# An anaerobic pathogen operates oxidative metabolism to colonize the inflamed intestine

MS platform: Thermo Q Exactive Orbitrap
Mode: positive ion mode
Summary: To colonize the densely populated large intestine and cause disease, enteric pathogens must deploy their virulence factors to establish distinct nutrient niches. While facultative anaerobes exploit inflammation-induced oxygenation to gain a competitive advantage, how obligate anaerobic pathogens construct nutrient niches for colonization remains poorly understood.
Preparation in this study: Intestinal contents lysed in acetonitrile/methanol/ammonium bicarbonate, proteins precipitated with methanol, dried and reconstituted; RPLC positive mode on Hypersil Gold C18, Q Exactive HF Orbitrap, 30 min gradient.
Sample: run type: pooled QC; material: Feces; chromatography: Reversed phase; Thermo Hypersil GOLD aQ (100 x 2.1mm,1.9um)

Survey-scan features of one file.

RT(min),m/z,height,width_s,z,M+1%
3.77,299.089,3.2e5,6,-,-
3.79,307.165,2.2e6,6,1,18
3.79,274.176,1.1e6,6,-,-
3.79,242.186,6.9e5,5,-,-
3.79,348.177,6.6e5,8,1,26
3.79,362.192,4.3e5,9,-,-
3.79,258.080,3.3e5,6,-,-
3.82,249.127,1.6e6,5,1,10
3.82,473.308,3.9e5,8,-,-
3.82,556.237,3.2e5,5,-,-
3.84,307.140,1.3e6,5,-,-
3.84,220.118,5.7e5,6,-,-
3.84,304.150,5.6e5,6,-,-
3.84,347.192,3.8e5,6,-,-
3.87,332.182,7.6e5,6,-,-
3.87,106.086,5.1e5,72,-,-
3.87,404.153,3.1e5,5,-,-
3.89,118.086,2.3e6,6,-,-
3.89,375.224,3.6e5,6,-,-
3.92,208.061,1.4e6,6,-,-
3.92,338.171,1.1e6,6,-,-
3.92,300.192,8.0e5,6,1,18
3.92,230.042,6.2e5,5,-,-
3.92,222.113,5.0e5,6,-,-
3.92,295.165,4.6e5,8,-,-
3.92,190.050,3.8e5,6,-,-
3.94,216.102,1.3e6,6,-,-
3.94,242.186,9.0e5,6,-,-
3.94,425.239,8.2e5,5,-,-
3.94,391.207,7.5e5,7,1,17
3.94,520.225,6.3e5,9,-,-
3.94,240.084,4.5e5,6,-,-
3.94,130.050,4.0e5,6,-,-
3.94,238.107,3.6e5,6,-,-
3.94,132.102,3.5e5,11,-,-
3.97,226.108,4.5e5,8,-,-
3.99,315.166,1.2e6,6,1,13
3.99,491.199,7.6e5,6,1,24
3.99,318.166,6.5e5,8,-,-
3.99,340.187,3.3e5,6,-,-
4.02,201.147,1.6e6,6,-,-
4.02,208.647,6.1e5,6,-,-
4.02,416.287,5.9e5,6,-,-
4.02,477.214,3.8e5,5,-,-
4.02,327.154,3.1e5,5,-,-
4.05,375.224,5.8e5,6,-,-
4.05,273.145,5.3e5,6,-,-
4.07,362.156,3.9e5,8,-,-
4.07,666.279,3.7e5,5,-,-
4.10,368.229,2.2e6,6,-,-
4.10,255.134,1.4e6,6,-,-
4.10,243.134,1.1e6,6,-,-
4.10,364.223,8.2e5,4,-,-
4.10,102.091,7.3e5,4,-,-
4.10,433.193,6.7e5,7,1,18
4.10,378.103,5.8e5,6,-,-
4.10,237.124,5.5e5,6,-,-
4.10,151.039,5.3e5,6,-,-
4.10,361.077,4.8e5,6,-,-
4.10,127.039,3.8e5,7,-,-
4.12,299.124,8.3e5,6,-,-
4.12,361.172,4.2e5,6,-,-
4.12,317.182,3.9e5,12,-,-
4.12,432.246,3.8e5,6,-,-
4.12,170.081,3.7e5,4,-,-
4.12,157.086,3.6e5,6,-,-
4.14,387.187,9.2e5,9,1,19
4.14,304.150,9.1e5,6,1,13
4.14,377.146,4.4e5,6,-,-
4.17,345.131,1.9e6,5,-,-
4.17,257.174,1.6e6,6,-,-
4.17,513.340,1.5e6,6,-,-
4.17,369.177,4.3e5,12,-,-
4.17,226.071,3.5e5,6,-,-
4.17,403.230,3.3e5,8,-,-
4.20,362.156,2.3e6,6,-,-
4.20,368.145,5.1e5,6,-,-
4.22,348.177,2.5e6,6,1,14
4.22,270.193,1.1e6,4,-,-
4.22,364.223,1.1e6,8,1,17
4.22,389.690,7.8e5,6,2,38
4.22,265.145,5.1e5,5,-,-
4.25,318.166,2.5e6,6,1,14
4.25,118.086,1.9e6,15,-,-
4.25,332.182,7.7e5,6,-,-
4.25,269.111,6.3e5,6,-,-
4.25,290.171,4.4e5,6,-,-
4.25,302.171,4.2e5,6,-,-
4.27,308.197,2.1e6,6,-,-
4.27,222.088,1.2e6,5,-,-
4.27,147.044,4.4e5,6,-,-
4.27,491.199,4.3e5,6,-,-
4.27,472.241,3.5e5,8,-,-
4.30,325.139,2.1e6,6,-,-
4.30,406.209,8.5e5,6,-,-
4.30,313.122,4.9e5,8,-,-
4.30,337.151,4.0e5,6,-,-
4.30,447.209,3.4e5,6,1,30
4.32,367.150,7.1e5,12,1,13
4.32,407.265,6.6e5,6,-,-
4.32,246.145,3.7e5,5,-,-
4.35,387.703,6.5e5,6,2,32
4.35,391.207,4.3e5,8,-,-
4.37,270.192,2.5e6,6,-,-
4.37,206.045,1.2e6,6,-,-
4.40,304.150,2.2e6,6,1,12
4.40,345.213,1.1e6,6,-,-
4.40,304.177,6.7e5,9,-,-
4.40,135.102,3.4e5,6,-,-
4.42,532.288,2.6e6,5,-,-
4.42,266.648,2.0e6,5,-,-
4.42,275.124,5.8e5,6,-,-
4.42,280.166,5.2e5,5,-,-
4.42,332.218,4.8e5,15,-,-
4.42,406.753,4.7e5,5,-,-
4.42,271.504,3.7e5,6,-,-
4.42,325.150,3.5e5,6,-,-
4.45,253.118,2.7e6,6,-,-
4.45,408.253,4.6e5,5,-,-
4.45,301.151,3.6e5,5,-,-
4.45,320.182,3.3e5,5,-,-
4.47,317.182,9.2e5,6,-,-
4.47,407.192,7.5e5,4,-,-
4.47,359.229,3.7e5,6,-,-
4.50,390.203,1.9e6,6,-,-
4.50,267.170,1.6e6,6,-,-
4.50,337.198,1.2e6,4,-,-
4.50,331.197,8.3e5,6,-,-
4.50,271.176,6.4e5,6,-,-
4.50,344.145,6.0e5,7,-,-
4.50,307.096,5.6e5,6,-,-
4.50,260.160,3.8e5,7,-,-
4.50,300.192,3.1e5,6,-,-
4.52,280.129,1.8e6,6,-,-
4.55,226.071,1.2e6,4,-,-
4.55,151.039,7.5e5,4,-,-
4.55,396.140,5.4e5,4,-,-
4.55,323.182,4.8e5,6,-,-
4.55,372.722,4.8e5,6,-,-
4.55,143.107,4.1e5,7,-,-
4.55,338.679,3.6e5,7,-,-
4.55,365.145,3.3e5,7,-,-
4.55,247.108,3.2e5,4,-,-
4.55,401.209,3.2e5,4,-,-
4.57,118.086,2.1e6,9,-,-
4.57,304.187,1.5e6,6,-,-
4.57,389.203,8.0e5,7,-,-
4.57,408.114,7.5e5,4,-,-
4.57,181.050,5.9e5,6,-,-
4.57,290.171,5.7e5,9,-,-
4.57,318.166,5.4e5,10,1,23
4.60,256.175,2.4e6,6,-,-
4.60,265.668,1.2e6,4,-,-
4.60,302.207,8.8e5,9,-,-
4.60,384.177,8.5e5,6,-,-
4.60,413.239,3.6e5,22,1,25
4.60,409.208,3.5e5,7,-,-
4.62,295.165,1.3e6,4,-,-
4.62,134.081,4.5e5,25,1,15
4.62,204.087,4.2e5,4,-,-
4.62,357.213,3.2e5,5,-,-
4.64,498.340,2.4e6,6,1,25
4.64,375.187,1.5e6,7,1,17
4.64,255.134,9.8e5,6,-,-
4.64,286.140,9.4e5,6,-,-
4.64,294.145,7.0e5,4,-,-
4.64,229.118,6.9e5,4,-,-
4.64,338.171,5.1e5,6,-,-
4.66,304.150,2.4e6,6,1,12
4.66,467.250,7.0e5,5,-,-
4.66,331.197,3.8e5,7,-,-
4.66,347.192,3.4e5,6,-,-
4.66,301.103,3.4e5,6,-,-
4.66,361.208,3.3e5,10,-,-
4.69,291.155,3.6e5,6,-,-
4.72,248.092,2.1e6,6,1,16
4.72,225.124,7.3e5,6,-,-
4.72,415.224,6.0e5,6,-,-
4.72,348.156,5.5e5,6,1,23
4.72,325.151,4.9e5,7,-,-
4.72,336.192,3.4e5,12,-,-
4.72,616.276,3.3e5,6,-,-
4.72,432.245,3.1e5,8,-,-
4.74,387.297,1.9e6,5,-,-
4.74,274.176,6.6e5,6,-,-
4.74,348.176,6.4e5,6,-,-
4.74,263.103,6.2e5,5,-,-
4.74,98.512,6.1e5,108,-,-
4.77,376.172,9.6e5,8,1,19
4.77,147.044,9.3e5,6,-,-
4.79,437.240,2.6e6,4,-,-
4.79,288.192,1.5e6,6,-,-
4.79,314.195,9.9e5,6,-,-
4.79,417.198,7.8e5,9,1,20
4.79,290.171,4.9e5,6,-,-
4.79,330.202,4.0e5,7,-,-
4.82,362.156,2.5e6,8,1,16
4.82,261.145,2.4e6,6,-,-
4.82,384.716,6.5e5,6,2,33
4.82,403.182,5.5e5,5,1,25
4.82,511.253,3.5e5,6,-,-
4.82,348.190,3.3e5,8,-,-
4.84,237.123,2.4e6,6,-,-
4.84,338.135,1.3e6,5,-,-
4.84,332.182,1.1e6,6,1,13
4.84,304.176,9.3e5,6,-,-
4.84,389.203,5.0e5,6,1,19
4.84,332.218,3.7e5,6,-,-
4.84,251.103,3.5e5,8,-,-
4.87,267.134,1.2e6,6,-,-
4.87,263.143,9.9e5,5,-,-
4.87,366.166,5.5e5,9,-,-
4.87,335.171,4.2e5,8,2,32
4.89,410.156,1.5e6,4,-,-
4.89,134.081,5.1e5,166,-,-
4.89,302.208,4.6e5,6,-,-
4.89,207.102,3.2e5,4,-,-
4.89,343.197,3.2e5,6,-,-
4.92,192.069,2.1e6,6,-,-
4.92,281.113,1.6e6,6,-,-
4.92,305.171,1.2e6,9,1,13
4.92,106.086,4.7e5,21,-,-
4.92,144.066,4.4e5,6,-,-
4.92,348.177,3.9e5,6,-,-
4.94,245.048,1.4e6,6,-,-
4.94,183.065,5.5e5,6,-,-
4.97,384.176,2.5e6,5,-,-
4.97,248.092,1.9e6,6,1,13
4.97,332.181,7.8e5,6,-,-
4.97,318.166,5.3e5,6,-,-
4.97,780.388,3.6e5,14,1,40
4.99,295.165,1.4e6,6,-,-
4.99,274.176,5.3e5,9,-,-
4.99,390.187,4.0e5,8,-,-
4.99,296.160,4.0e5,6,-,-
4.99,291.155,4.0e5,6,-,-
4.99,466.230,3.8e5,6,-,-
4.99,399.260,3.2e5,4,-,-
5.02,295.140,9.9e5,5,-,-
5.02,245.161,6.2e5,5,-,-
5.02,403.219,5.8e5,4,-,-
5.02,362.192,4.3e5,6,-,-
5.04,295.129,1.4e6,6,-,-
5.04,567.780,9.7e5,6,2,61
5.04,378.856,7.4e5,6,3,59
5.04,396.177,4.8e5,5,-,-
5.04,277.118,3.8e5,8,-,-
5.04,378.166,3.5e5,6,-,-
5.04,286.140,3.4e5,6,-,-
5.07,118.086,1.9e6,12,-,-
5.07,375.187,6.9e5,6,-,-
5.07,370.113,3.4e5,7,1,15
5.09,439.224,2.2e6,5,-,-
5.09,190.050,9.8e5,6,-,-
5.09,709.352,6.3e5,6,1,39
5.09,461.240,6.2e5,5,-,-
5.09,405.193,5.6e5,5,2,37
5.09,300.192,4.9e5,6,-,-
5.09,353.134,3.7e5,8,-,-
5.12,301.151,1.1e6,5,-,-
5.12,314.207,9.0e5,8,1,14
5.12,376.171,8.5e5,6,-,-
5.12,376.150,5.8e5,6,-,-
5.12,357.211,3.6e5,6,-,-
5.12,454.238,3.2e5,9,-,-
5.15,229.118,1.7e6,6,-,-
5.15,344.145,1.5e6,6,-,-
5.15,425.191,9.2e5,6,1,23
5.15,362.207,8.2e5,8,-,-
5.15,234.134,6.9e5,4,-,-
5.17,336.671,1.2e6,6,2,36
5.17,378.248,8.6e5,6,2,31
5.17,250.075,4.2e5,6,-,-
5.17,672.335,4.1e5,6,1,41
5.17,403.255,3.7e5,4,-,-
5.17,252.501,3.2e5,6,-,-
5.20,346.690,2.0e6,4,2,40
5.20,118.086,1.8e6,12,-,-
5.20,470.334,1.3e6,4,-,-
5.20,509.188,5.5e5,6,1,22
5.20,259.075,5.1e5,6,-,-
5.20,382.161,4.7e5,9,-,-
5.20,373.244,4.2e5,4,-,-
5.22,207.102,2.7e6,4,-,-
5.22,236.666,7.7e5,4,-,-
5.22,332.182,7.5e5,7,1,17
5.22,265.105,5.9e5,6,-,-
5.22,390.187,5.2e5,6,-,-
5.22,472.324,4.0e5,4,-,-
5.22,267.134,3.4e5,10,-,-
5.22,369.177,3.1e5,7,-,-
5.24,210.113,1.0e6,6,-,-
5.27,624.215,1.1e6,6,1,30
5.27,155.154,8.1e5,6,-,-
5.27,421.229,4.1e5,6,-,-
5.27,307.202,3.8e5,7,-,-
5.27,422.203,3.6e5,9,-,-
5.29,281.150,2.1e6,4,-,-
5.29,462.233,1.5e6,4,-,-
5.29,435.240,1.1e6,6,2,50
5.29,362.192,9.1e5,4,-,-
5.29,265.144,8.3e5,4,-,-
5.29,460.313,3.4e5,6,-,-
5.29,395.192,3.3e5,6,-,-
5.29,280.194,3.3e5,4,-,-
5.31,396.140,1.2e6,6,-,-
5.31,447.750,4.8e5,7,2,58
5.34,324.155,1.3e6,5,-,-
5.34,286.140,4.6e5,6,-,-
5.34,261.123,3.6e5,8,-,-
5.37,281.113,2.5e6,7,1,13
5.37,295.165,1.5e6,6,1,14
5.37,319.151,1.3e6,6,-,-
5.37,606.204,3.7e5,8,1,27
5.37,375.187,3.3e5,8,-,-
5.39,362.156,2.1e6,6,1,14
5.39,89.060,6.9e5,8,-,-
5.39,300.155,3.6e5,4,-,-
5.42,472.350,3.2e5,5,-,-
5.44,118.086,1.7e6,15,-,-
5.44,147.044,9.7e5,6,-,-
5.44,374.108,5.3e5,5,-,-
5.44,236.678,5.2e5,5,-,-
5.44,346.197,4.9e5,8,-,-
5.44,548.256,4.6e5,6,-,-
5.44,647.321,3.2e5,9,1,23
5.47,307.697,2.4e6,5,2,35
5.47,300.202,1.2e6,6,-,-
5.47,433.230,6.6e5,6,1,23
5.47,430.164,3.4e5,5,-,-
5.47,368.145,3.2e5,5,-,-
5.49,344.182,6.8e5,6,-,-
5.49,337.162,6.0e5,6,-,-
5.49,477.235,5.3e5,9,-,-
5.49,430.302,3.8e5,11,-,-
5.49,282.145,3.2e5,5,-,-
5.52,301.151,5.8e5,9,-,-
5.52,435.129,5.3e5,6,-,-
5.55,288.108,9.3e5,6,-,-
5.55,348.176,3.1e5,6,-,-
5.57,396.140,1.3e6,6,1,18
5.57,215.655,5.0e5,6,-,-
5.57,344.145,4.2e5,6,-,-
5.60,389.239,8.7e5,5,-,-
5.60,346.233,6.6e5,5,-,-
5.62,334.212,6.7e5,5,-,-
5.65,286.140,1.3e6,6,-,-
5.67,439.255,1.2e6,4,-,-
5.67,83.061,7.1e5,158,-,-
5.67,292.129,6.8e5,6,-,-
5.67,376.171,6.3e5,6,-,-
5.67,241.118,6.3e5,7,-,-
5.67,532.262,6.0e5,6,-,-
5.67,447.224,5.8e5,6,-,-
5.67,180.102,5.2e5,4,-,-
5.70,106.086,5.3e5,71,-,-
5.70,246.016,5.1e5,6,-,-
5.70,235.658,4.4e5,6,-,-
5.70,300.155,3.9e5,6,-,-
5.70,206.045,3.5e5,4,-,-
5.72,378.129,8.0e5,7,-,-
5.72,323.160,7.2e5,7,-,-
5.72,236.678,5.7e5,7,-,-
5.72,472.349,4.1e5,6,-,-
5.72,457.182,3.9e5,9,-,-
5.72,336.228,3.5e5,6,-,-
5.74,181.050,2.0e6,6,-,-
5.74,198.076,1.2e6,6,-,-
5.74,330.120,5.9e5,5,-,-
5.74,332.182,3.5e5,5,-,-
5.74,336.706,3.3e5,5,-,-
5.77,130.159,2.3e6,6,-,-
5.77,401.203,4.8e5,7,-,-
5.79,359.229,4.8e5,13,1,15
5.79,410.156,4.3e5,8,-,-
5.79,258.080,3.2e5,6,-,-
5.82,530.246,3.2e5,6,-,-
5.82,474.256,3.1e5,6,-,-
5.84,247.108,1.7e6,6,1,14
5.84,254.102,1.4e6,5,-,-
5.84,383.193,3.8e5,6,-,-
5.84,406.234,3.5e5,9,-,-
5.87,279.145,7.0e5,6,-,-
5.87,263.103,7.0e5,6,-,-
5.87,353.171,3.9e5,9,-,-
5.90,342.200,3.7e5,4,-,-
5.90,288.144,3.4e5,4,-,-
5.92,448.219,1.7e6,4,-,-
5.92,222.076,9.5e5,6,-,-
5.92,570.325,9.5e5,6,-,-
5.92,147.044,8.9e5,6,-,-
5.92,310.139,3.9e5,8,-,-
5.97,306.145,3.9e5,6,-,-
5.97,357.180,3.5e5,6,-,-
6.00,422.757,1.6e6,6,2,42
6.00,467.250,1.4e6,6,-,-
6.00,391.195,1.2e6,8,-,-
6.00,504.735,9.5e5,12,2,60
6.00,359.229,5.4e5,6,-,-
6.00,346.197,3.5e5,8,-,-
